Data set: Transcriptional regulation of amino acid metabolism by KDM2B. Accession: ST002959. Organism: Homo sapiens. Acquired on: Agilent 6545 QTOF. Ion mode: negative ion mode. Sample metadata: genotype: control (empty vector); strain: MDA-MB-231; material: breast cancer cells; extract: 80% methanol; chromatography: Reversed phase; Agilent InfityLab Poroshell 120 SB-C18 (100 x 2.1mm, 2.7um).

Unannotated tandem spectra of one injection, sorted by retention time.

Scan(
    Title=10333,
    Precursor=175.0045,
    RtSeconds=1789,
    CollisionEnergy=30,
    mzs=[72.9916,75.0075,96.8887,100.0077,101.0036,110.8556,117.0353,118.9649,130.9427,132.0338,145.0286,146.0259,146.9594,147.9630],
    intensities=[13.49,6.95,1.59,19.58,34.99,1.82,3.50,9.28,9.16,2.12,14.98,38.35,100.00,1.88]
)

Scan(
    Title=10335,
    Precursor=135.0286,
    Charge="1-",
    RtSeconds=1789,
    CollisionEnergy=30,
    mzs=[75.0074,116.5040,135.0280],
    intensities=[58.89,58.77,100.00]
)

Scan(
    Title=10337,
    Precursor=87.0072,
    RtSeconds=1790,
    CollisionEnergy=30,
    mzs=[54.1103,60.0656,61.1359,70.3802,72.6556,83.4334,87.0075],
    intensities=[23.62,25.63,25.59,29.08,35.35,25.63,100.00]
)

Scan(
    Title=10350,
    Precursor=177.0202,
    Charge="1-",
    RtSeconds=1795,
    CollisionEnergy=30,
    mzs=[75.0074,78.9573,92.9947,100.0077,101.0035,131.0151,133.0305,134.0260,141.8668,146.0256,158.9247,174.0090,175.0038,177.0192],
    intensities=[1.99,9.80,2.13,9.46,100.00,5.96,17.38,2.78,8.37,33.74,3.35,2.17,20.15,7.50]
)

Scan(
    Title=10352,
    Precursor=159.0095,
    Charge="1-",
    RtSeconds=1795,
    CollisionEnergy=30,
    mzs=[72.9916,100.0070,101.0035,114.9874,130.9826,159.0102],
    intensities=[1.10,5.51,16.10,1.82,5.60,100.00]
)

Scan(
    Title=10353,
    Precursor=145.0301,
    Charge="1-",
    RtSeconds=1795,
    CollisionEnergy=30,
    mzs=[57.0455,87.0244,101.0036,145.0301],
    intensities=[10.30,28.17,27.71,100.00]
)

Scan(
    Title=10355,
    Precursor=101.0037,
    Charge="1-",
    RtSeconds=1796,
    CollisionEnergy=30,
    mzs=[63.8961,72.5008,82.1629,93.4591,101.0037],
    intensities=[6.97,8.19,7.95,7.88,100.00]
)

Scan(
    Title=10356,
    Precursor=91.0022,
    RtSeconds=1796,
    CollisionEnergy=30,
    mzs=[59.2812,72.9916,82.6190],
    intensities=[64.65,100.00,66.65]
)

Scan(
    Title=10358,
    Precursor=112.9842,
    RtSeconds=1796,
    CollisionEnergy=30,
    mzs=[68.9943,72.0538,89.9134,112.9837],
    intensities=[100.00,2.83,1.35,4.13]
)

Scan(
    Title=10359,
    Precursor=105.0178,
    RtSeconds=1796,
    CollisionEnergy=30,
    mzs=[59.0125,72.9917,75.0074,105.0179],
    intensities=[15.30,52.93,11.61,100.00]
)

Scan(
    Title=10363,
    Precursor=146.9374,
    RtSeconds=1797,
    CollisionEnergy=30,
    mzs=[50.4716,57.7787,87.9238,102.9472,116.7094,120.1801],
    intensities=[57.18,64.89,100.00,87.40,63.53,55.66]
)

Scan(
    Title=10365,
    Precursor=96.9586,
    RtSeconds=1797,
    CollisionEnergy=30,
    mzs=[53.0117,78.9574,79.9556,96.9584],
    intensities=[0.68,35.42,4.04,100.00]
)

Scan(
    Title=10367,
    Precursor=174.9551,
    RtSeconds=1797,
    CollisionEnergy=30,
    mzs=[52.0305,72.9917,75.0075,94.9297,100.0070,101.0037,103.9190,117.0353,118.9648,130.0181,130.9427,145.0287,146.0260,146.9593],
    intensities=[1.58,13.52,11.43,1.58,21.87,42.73,2.75,4.54,11.26,2.76,14.50,19.88,31.58,100.00]
)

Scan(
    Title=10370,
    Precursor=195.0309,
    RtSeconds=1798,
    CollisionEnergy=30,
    mzs=[61.0087,75.0074,89.0034,92.9275,116.9993,130.9909,158.8449,160.8403,162.8380,193.0153,195.0301],
    intensities=[1.88,1.50,4.03,2.19,1.38,2.62,1.53,100.00,1.92,1.39,1.71]
)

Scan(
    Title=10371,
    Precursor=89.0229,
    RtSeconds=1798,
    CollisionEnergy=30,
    mzs=[59.0125,60.9915,71.0123,72.9916,89.0233],
    intensities=[9.09,16.92,6.61,6.80,100.00]
)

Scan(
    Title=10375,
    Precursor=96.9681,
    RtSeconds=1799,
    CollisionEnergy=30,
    mzs=[78.9574,79.9557],
    intensities=[100.00,10.86]
)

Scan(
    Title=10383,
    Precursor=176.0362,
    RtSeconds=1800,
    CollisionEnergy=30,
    mzs=[72.9916,75.0074,78.9574,100.0077,101.0036,131.0139,132.0338,133.0309,145.0301,146.0258,146.9608,158.9247,174.0090,176.0341],
    intensities=[4.90,4.06,8.02,25.15,100.00,7.73,3.57,12.95,6.08,62.01,12.51,3.50,5.64,10.16]
)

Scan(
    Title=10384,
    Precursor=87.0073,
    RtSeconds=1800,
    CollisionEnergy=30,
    mzs=[50.2226,55.0895,62.0696,72.6574,87.0075],
    intensities=[25.76,27.39,25.93,30.05,100.00]
)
